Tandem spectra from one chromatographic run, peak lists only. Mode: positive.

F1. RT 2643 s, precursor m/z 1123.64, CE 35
1107.69[3.9] | 1106.64[13.3] | 1105.66[22.0] | 1067.61[20.0] | 1066.60[57.7] | 1065.60[100.0] | 1037.65[4.0] | 995.61[3.1] | 994.58[7.1]

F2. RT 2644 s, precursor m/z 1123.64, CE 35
1107.73[5.1] | 1106.64[13.9] | 1105.66[22.4] | 1095.47[3.2] | 1067.65[19.3] | 1066.60[62.5] | 1065.58[100.0] | 1037.63[3.4] | 995.50[4.4] | 994.56[7.0]

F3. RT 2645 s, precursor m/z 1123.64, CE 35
1107.69[4.6] | 1106.67[14.4] | 1105.64[23.8] | 1095.67[3.1] | 1067.67[17.7] | 1066.64[62.1] | 1065.59[100.0] | 995.64[5.0] | 994.50[7.1]

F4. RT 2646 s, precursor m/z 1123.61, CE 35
1107.78[5.2] | 1106.68[14.5] | 1105.60[22.5] | 1095.55[3.2] | 1067.64[16.3] | 1066.65[56.1] | 1065.64[100.0] | 1037.63[3.5] | 995.59[4.6] | 994.68[4.7]

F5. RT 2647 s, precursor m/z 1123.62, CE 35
1107.66[5.7] | 1106.66[16.4] | 1105.62[26.9] | 1095.60[4.8] | 1067.71[19.3] | 1066.66[64.5] | 1065.60[100.0] | 1037.63[3.6] | 995.48[4.9] | 994.54[9.1]

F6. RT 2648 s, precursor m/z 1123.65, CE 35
1107.79[4.6] | 1106.65[14.5] | 1105.65[23.8] | 1095.62[3.0] | 1067.69[17.2] | 1066.64[59.5] | 1065.64[100.0] | 1037.61[3.5] | 995.63[5.0] | 994.64[6.7]

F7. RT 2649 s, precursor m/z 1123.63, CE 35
1107.66[4.0] | 1106.64[16.5] | 1105.65[23.1] | 1096.63[3.1] | 1095.61[3.4] | 1067.65[17.3] | 1066.67[61.4] | 1065.60[100.0] | 1037.69[3.1] | 995.61[3.9] | 994.63[7.7] | 863.49[3.1]

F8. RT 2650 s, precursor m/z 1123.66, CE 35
1107.70[5.1] | 1106.65[15.2] | 1105.63[26.1] | 1067.74[17.9] | 1066.60[61.7] | 1065.60[100.0] | 1037.58[3.2] | 995.60[3.5] | 994.56[6.7]

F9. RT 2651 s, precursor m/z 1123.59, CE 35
1107.62[4.7] | 1106.61[13.3] | 1105.57[21.8] | 1067.75[17.8] | 1066.60[60.5] | 1065.60[100.0] | 1037.59[3.3] | 995.52[3.3] | 994.58[8.2]

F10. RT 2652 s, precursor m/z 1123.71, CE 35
1107.76[5.7] | 1106.63[16.3] | 1105.63[23.4] | 1067.63[21.2] | 1066.62[56.9] | 1065.61[100.0] | 1037.64[3.8] | 995.58[4.8] | 994.53[7.3]

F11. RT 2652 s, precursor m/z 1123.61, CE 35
1107.80[4.8] | 1106.66[14.8] | 1105.68[24.4] | 1095.61[4.3] | 1067.71[18.6] | 1066.63[63.4] | 1065.66[100.0] | 1037.60[3.7] | 995.57[4.6] | 994.54[7.9]

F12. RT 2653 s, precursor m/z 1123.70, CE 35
1107.70[4.0] | 1106.69[14.6] | 1105.66[25.7] | 1067.65[21.1] | 1066.59[61.7] | 1065.60[100.0] | 1037.66[3.5] | 995.59[5.1] | 994.57[8.7] | 863.50[3.6]

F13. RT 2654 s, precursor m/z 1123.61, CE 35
1107.71[6.8] | 1106.69[16.3] | 1105.64[27.0] | 1095.72[4.4] | 1067.64[20.9] | 1066.62[64.8] | 1065.63[100.0] | 1038.54[3.6] | 1037.66[4.2] | 995.53[3.3] | 994.47[9.4]

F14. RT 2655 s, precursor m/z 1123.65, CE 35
1107.72[5.7] | 1106.64[14.6] | 1105.68[22.2] | 1095.59[3.8] | 1067.63[19.9] | 1066.64[56.1] | 1065.65[100.0] | 1037.56[3.3] | 995.59[4.1] | 994.60[7.4]

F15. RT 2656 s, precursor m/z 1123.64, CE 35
1107.83[4.7] | 1106.71[13.2] | 1105.69[26.1] | 1095.65[4.1] | 1067.59[21.4] | 1066.66[60.3] | 1065.60[100.0] | 1038.51[4.3] | 995.45[3.7] | 994.55[6.4]

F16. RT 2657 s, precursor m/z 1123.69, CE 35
1107.65[4.8] | 1106.69[14.6] | 1105.67[25.5] | 1095.57[3.7] | 1067.60[19.7] | 1066.64[64.8] | 1065.65[100.0] | 1038.67[3.3] | 1037.69[4.2] | 995.74[4.0] | 994.60[9.4]

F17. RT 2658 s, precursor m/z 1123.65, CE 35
1107.61[4.7] | 1106.60[16.2] | 1105.57[20.7] | 1095.70[3.2] | 1067.62[21.5] | 1066.62[57.0] | 1065.62[100.0] | 1037.74[3.7] | 995.50[3.7] | 994.59[6.3]

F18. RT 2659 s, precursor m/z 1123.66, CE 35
1107.70[5.7] | 1106.64[18.3] | 1105.61[22.4] | 1067.71[20.5] | 1066.65[60.5] | 1065.61[100.0] | 1037.68[3.4] | 995.64[4.0] | 994.60[7.6]

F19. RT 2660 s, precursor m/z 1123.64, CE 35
1107.72[4.6] | 1106.69[18.1] | 1105.66[24.8] | 1096.71[3.2] | 1095.75[3.7] | 1067.60[19.3] | 1066.60[64.2] | 1065.61[100.0] | 1037.81[3.5] | 995.63[4.2] | 994.52[7.3]

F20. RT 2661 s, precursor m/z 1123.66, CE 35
1107.65[4.9] | 1106.63[15.4] | 1105.61[21.8] | 1095.61[3.1] | 1067.63[17.0] | 1066.60[60.9] | 1065.60[100.0] | 1037.64[3.9] | 995.60[5.4] | 994.55[6.7]

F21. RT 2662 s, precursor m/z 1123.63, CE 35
1107.77[3.5] | 1106.66[14.0] | 1105.64[22.4] | 1067.72[18.2] | 1066.58[59.9] | 1065.60[100.0] | 1038.59[3.3] | 995.61[4.1] | 994.60[8.2]

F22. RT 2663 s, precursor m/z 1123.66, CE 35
1107.67[6.2] | 1106.63[16.3] | 1105.64[21.5] | 1095.67[4.0] | 1067.64[22.6] | 1066.62[60.2] | 1065.60[100.0] | 1037.70[4.2] | 995.61[4.6] | 994.60[8.3]

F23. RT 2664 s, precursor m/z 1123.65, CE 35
1107.70[5.5] | 1106.62[17.7] | 1105.63[24.2] | 1095.64[3.6] | 1067.59[19.4] | 1066.62[69.5] | 1065.60[100.0] | 1037.60[3.6] | 995.58[5.5] | 994.59[8.8]

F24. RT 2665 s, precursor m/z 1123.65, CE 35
1107.68[5.0] | 1106.66[15.4] | 1105.70[24.1] | 1095.67[3.4] | 1067.60[18.9] | 1066.65[61.9] | 1065.63[100.0] | 1037.60[3.6] | 995.60[4.1] | 994.54[6.9]

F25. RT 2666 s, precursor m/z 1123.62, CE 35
1107.75[5.4] | 1106.70[13.0] | 1105.70[23.9] | 1067.62[18.7] | 1066.65[60.2] | 1065.62[100.0] | 1037.69[3.9] | 995.54[5.5] | 994.53[7.1]

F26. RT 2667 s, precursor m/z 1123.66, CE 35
1107.66[4.7] | 1106.67[14.1] | 1105.67[22.4] | 1095.68[3.3] | 1067.70[17.0] | 1066.64[58.7] | 1065.63[100.0] | 995.65[3.3] | 994.56[6.4]

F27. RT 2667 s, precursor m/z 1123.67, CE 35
1107.80[4.9] | 1106.67[15.3] | 1105.68[24.8] | 1095.65[3.4] | 1067.63[17.8] | 1066.64[61.4] | 1065.69[100.0] | 995.59[4.2] | 994.55[8.7]

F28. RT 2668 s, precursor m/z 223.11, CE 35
207.17[39.7] | 206.01[39.8] | 197.08[6.8] | 196.04[71.9] | 192.05[5.8] | 188.21[10.1] | 187.12[80.6] | 182.13[17.4] | 181.09[71.3] | 180.07[5.9] | 155.09[3.9] | 147.20[3.7] | 146.10[3.6] | 126.91[4.6] | 125.92[100.0]

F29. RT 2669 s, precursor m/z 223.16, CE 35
208.22[4.0] | 207.07[42.0] | 206.06[36.1] | 198.07[3.3] | 197.09[7.9] | 196.08[68.6] | 192.10[6.0] | 188.07[9.7] | 187.05[72.6] | 183.18[4.0] | 182.09[19.8] | 181.08[48.0] | 180.08[9.6] | 168.14[5.1] | 155.08[5.6] | 139.03[3.7] | 126.91[3.9] | 125.93[100.0]

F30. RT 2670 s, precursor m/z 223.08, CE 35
207.10[20.7] | 206.00[33.1] | 197.09[9.6] | 196.04[74.5] | 192.07[6.6] | 188.14[10.7] | 187.06[70.6] | 182.06[18.8] | 181.12[54.4] | 179.94[11.4] | 168.06[4.6] | 155.00[7.3] | 126.95[7.0] | 126.00[100.0]

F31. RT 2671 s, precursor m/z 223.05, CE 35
207.20[20.8] | 206.04[32.4] | 197.15[8.3] | 196.08[72.5] | 192.08[9.8] | 188.20[9.0] | 187.19[72.7] | 182.05[17.5] | 181.04[56.3] | 180.10[5.7] | 168.14[3.9] | 155.16[7.0] | 127.03[7.3] | 125.99[100.0]

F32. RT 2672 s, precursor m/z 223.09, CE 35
207.07[28.5] | 206.15[46.7] | 197.19[9.8] | 196.04[73.5] | 192.06[8.6] | 188.00[10.4] | 187.11[85.5] | 182.01[21.6] | 181.00[53.1] | 180.36[9.4] | 155.13[5.4] | 146.15[3.2] | 127.10[3.6] | 126.00[100.0]

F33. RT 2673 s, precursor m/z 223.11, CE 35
207.17[27.5] | 206.05[39.2] | 197.18[10.1] | 196.10[78.5] | 192.01[8.0] | 188.20[11.1] | 187.22[80.4] | 182.12[15.2] | 181.09[57.1] | 180.14[8.3] | 168.06[7.1] | 151.16[3.5] | 147.11[4.5] | 139.20[4.5] | 127.05[5.3] | 126.00[100.0]

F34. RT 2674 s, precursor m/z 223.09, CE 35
207.12[22.4] | 206.08[35.3] | 197.05[8.5] | 196.09[68.7] | 192.14[7.0] | 188.22[11.1] | 187.10[75.2] | 182.09[20.8] | 181.14[45.4] | 180.09[6.9] | 168.05[3.1] | 155.12[6.6] | 127.08[3.9] | 126.09[100.0]

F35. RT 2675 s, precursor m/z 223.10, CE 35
208.22[4.4] | 207.08[25.3] | 206.05[36.2] | 197.18[8.4] | 196.00[73.4] | 192.05[7.6] | 188.20[8.2] | 187.08[68.0] | 182.15[20.3] | 181.15[56.8] | 180.08[4.6] | 155.07[5.1] | 127.16[5.4] | 126.01[100.0]

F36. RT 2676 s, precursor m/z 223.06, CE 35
207.18[19.1] | 206.04[40.2] | 197.17[7.6] | 196.00[74.5] | 192.09[5.0] | 188.24[11.3] | 187.13[94.2] | 182.01[15.5] | 181.02[47.7] | 180.15[8.4] | 179.21[4.4] | 167.99[3.9] | 167.12[3.3] | 155.07[4.8] | 127.12[6.0] | 126.06[100.0]

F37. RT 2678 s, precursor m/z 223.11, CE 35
207.03[24.7] | 206.04[40.9] | 197.08[6.9] | 196.01[91.7] | 192.10[7.4] | 188.12[6.9] | 187.12[67.9] | 182.10[21.0] | 181.10[58.9] | 180.04[6.2] | 155.08[6.8] | 147.01[3.0] | 146.07[3.4] | 127.05[5.8] | 125.98[100.0]

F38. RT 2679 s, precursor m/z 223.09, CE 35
207.12[20.8] | 206.05[34.1] | 197.02[7.1] | 196.08[84.0] | 192.15[7.5] | 188.09[9.6] | 187.10[74.1] | 182.10[19.7] | 181.07[55.6] | 180.20[7.1] | 160.23[3.2] | 155.17[5.4] | 147.13[3.6] | 127.03[9.6] | 125.93[100.0]

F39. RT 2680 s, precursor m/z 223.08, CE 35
207.20[22.1] | 206.06[39.2] | 197.23[9.0] | 196.06[72.8] | 192.10[8.6] | 188.24[8.5] | 187.12[72.1] | 182.00[13.1] | 181.03[52.5] | 179.99[6.3] | 168.18[4.4] | 155.02[6.5] | 127.08[7.7] | 125.99[100.0]

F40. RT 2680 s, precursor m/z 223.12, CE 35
207.13[27.9] | 206.08[52.7] | 197.11[10.9] | 196.09[81.2] | 192.06[6.8] | 188.12[8.3] | 187.11[88.4] | 182.12[20.5] | 181.05[62.4] | 180.41[10.5] | 168.13[3.3] | 167.04[3.1] | 127.07[4.8] | 126.07[100.0]

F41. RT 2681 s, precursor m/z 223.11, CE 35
207.17[33.8] | 206.08[33.0] | 197.03[7.6] | 196.07[74.8] | 191.99[7.6] | 188.12[10.0] | 187.13[79.3] | 183.00[4.1] | 181.97[15.6] | 181.05[59.4] | 180.02[8.0] | 167.27[3.7] | 155.10[4.7] | 147.12[3.4] | 146.23[3.2] | 127.14[4.6] | 126.01[100.0]

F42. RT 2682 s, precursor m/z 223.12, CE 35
208.09[4.3] | 207.12[47.0] | 206.05[48.8] | 197.18[7.8] | 196.08[83.9] | 192.07[5.0] | 188.21[6.9] | 187.21[85.0] | 183.11[4.9] | 182.09[23.1] | 181.04[65.0] | 180.00[11.6] | 168.12[4.3] | 155.05[3.6] | 147.07[5.5] | 146.09[4.8] | 126.96[5.7] | 125.94[100.0]

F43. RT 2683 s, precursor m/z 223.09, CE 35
208.08[5.9] | 207.06[38.6] | 206.00[54.2] | 197.04[10.9] | 196.00[85.1] | 192.00[6.0] | 188.17[7.4] | 187.07[78.3] | 182.00[20.9] | 181.06[66.0] | 180.13[9.1] | 179.03[3.4] | 168.03[5.1] | 155.08[5.4] | 126.99[7.0] | 125.95[100.0]

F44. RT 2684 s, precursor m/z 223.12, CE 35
208.11[3.1] | 207.15[43.8] | 206.05[39.4] | 197.11[5.8] | 196.17[76.0] | 192.06[8.8] | 188.14[7.5] | 187.08[73.5] | 183.02[3.3] | 182.10[16.9] | 181.04[58.0] | 180.13[8.2] | 168.06[3.7] | 155.09[3.8] | 127.08[6.2] | 126.08[100.0]

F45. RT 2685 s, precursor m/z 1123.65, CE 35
1107.78[5.6] | 1106.66[15.9] | 1105.63[24.4] | 1095.74[3.5] | 1067.70[16.8] | 1066.67[62.4] | 1065.65[100.0] | 1037.63[4.6] | 995.60[5.4] | 994.55[7.9] | 863.40[3.5]

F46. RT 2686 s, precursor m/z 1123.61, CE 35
1107.68[5.0] | 1106.65[16.9] | 1105.66[24.4] | 1095.70[3.2] | 1067.62[19.5] | 1066.63[60.0] | 1065.67[100.0] | 1038.58[3.0] | 1037.63[3.3] | 995.63[5.0] | 994.56[7.6]

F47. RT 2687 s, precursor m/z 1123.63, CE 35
1107.67[6.6] | 1106.65[15.8] | 1105.67[23.4] | 1067.61[20.9] | 1066.64[65.8] | 1065.62[100.0] | 1037.73[3.9] | 995.66[4.2] | 994.66[7.0] | 863.48[3.8]

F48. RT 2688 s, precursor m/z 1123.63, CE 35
1107.66[4.2] | 1106.67[16.7] | 1105.65[25.9] | 1095.63[4.2] | 1067.67[18.5] | 1066.61[61.8] | 1065.61[100.0] | 1037.68[4.0] | 995.55[4.0] | 994.57[6.8] | 863.61[3.1]

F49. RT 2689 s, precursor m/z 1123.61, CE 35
1107.63[5.1] | 1106.63[15.0] | 1105.63[20.8] | 1095.52[3.1] | 1067.57[19.1] | 1066.61[55.3] | 1065.64[100.0] | 995.62[4.2] | 994.59[6.7]

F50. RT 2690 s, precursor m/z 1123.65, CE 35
1106.71[15.3] | 1105.65[24.3] | 1095.68[4.0] | 1067.65[22.1] | 1066.63[60.7] | 1065.68[100.0] | 1038.68[3.7] | 1037.62[4.9] | 995.71[4.3] | 994.56[7.7]

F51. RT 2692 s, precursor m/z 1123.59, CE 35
1107.70[5.2] | 1106.66[14.4] | 1105.65[23.2] | 1096.67[3.1] | 1067.65[17.9] | 1066.59[60.8] | 1065.56[100.0] | 995.64[5.2] | 994.64[6.9]

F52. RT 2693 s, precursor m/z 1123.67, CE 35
1107.78[5.4] | 1106.69[15.1] | 1105.67[23.6] | 1067.77[18.2] | 1066.65[61.8] | 1065.68[100.0] | 1037.66[3.6] | 995.60[3.5] | 994.56[7.7]

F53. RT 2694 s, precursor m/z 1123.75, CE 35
1107.79[5.3] | 1106.68[14.4] | 1105.65[23.5] | 1095.56[4.0] | 1067.70[19.3] | 1066.64[62.0] | 1065.62[100.0] | 1037.76[4.3] | 995.57[5.2] | 994.51[7.8]

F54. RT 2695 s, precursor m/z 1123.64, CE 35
1107.76[5.1] | 1106.70[18.6] | 1105.68[26.4] | 1095.66[3.8] | 1067.67[19.7] | 1066.64[63.9] | 1065.70[100.0] | 1037.62[3.5] | 995.57[4.5] | 994.52[7.1]

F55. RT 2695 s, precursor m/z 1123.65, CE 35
1107.71[4.9] | 1106.60[17.0] | 1105.57[22.9] | 1095.60[3.0] | 1067.64[19.0] | 1066.62[62.2] | 1065.57[100.0] | 1037.58[4.0] | 995.62[4.3] | 994.61[6.2]

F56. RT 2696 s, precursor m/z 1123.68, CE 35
1107.68[5.7] | 1106.70[14.5] | 1105.67[23.7] | 1095.63[3.1] | 1067.72[19.6] | 1066.64[58.1] | 1065.64[100.0] | 1038.60[3.3] | 1037.71[3.4] | 995.52[5.6] | 994.58[6.9]

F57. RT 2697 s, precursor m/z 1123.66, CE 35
1107.77[4.6] | 1106.66[14.1] | 1105.67[23.0] | 1095.55[3.8] | 1067.65[17.7] | 1066.65[60.9] | 1065.63[100.0] | 1037.64[3.6] | 995.59[4.8] | 994.49[7.2]

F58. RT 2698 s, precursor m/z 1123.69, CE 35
1107.68[4.9] | 1106.63[16.3] | 1105.61[22.6] | 1067.67[22.1] | 1066.60[64.6] | 1065.59[100.0] | 1037.60[3.1] | 995.62[3.7] | 994.61[7.2]

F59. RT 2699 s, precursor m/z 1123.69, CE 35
1107.74[5.1] | 1106.59[17.6] | 1105.67[24.7] | 1096.67[3.4] | 1095.63[4.1] | 1067.71[19.1] | 1066.64[63.5] | 1065.65[100.0] | 1037.67[3.6] | 995.64[4.2] | 994.61[9.4] | 863.43[3.0]

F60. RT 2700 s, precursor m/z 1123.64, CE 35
1107.75[4.5] | 1106.62[14.0] | 1105.63[21.2] | 1095.62[3.1] | 1067.65[18.7] | 1066.63[54.5] | 1065.66[100.0] | 1037.65[3.6] | 995.60[5.0] | 994.58[5.4]

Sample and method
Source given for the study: Lotus japonicus
Acquired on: LTQ-FT (Thermo Fisher Scientific)
Sample: tissue: leaf; ecotype: B-129; organism: Lotus japonicus
Title: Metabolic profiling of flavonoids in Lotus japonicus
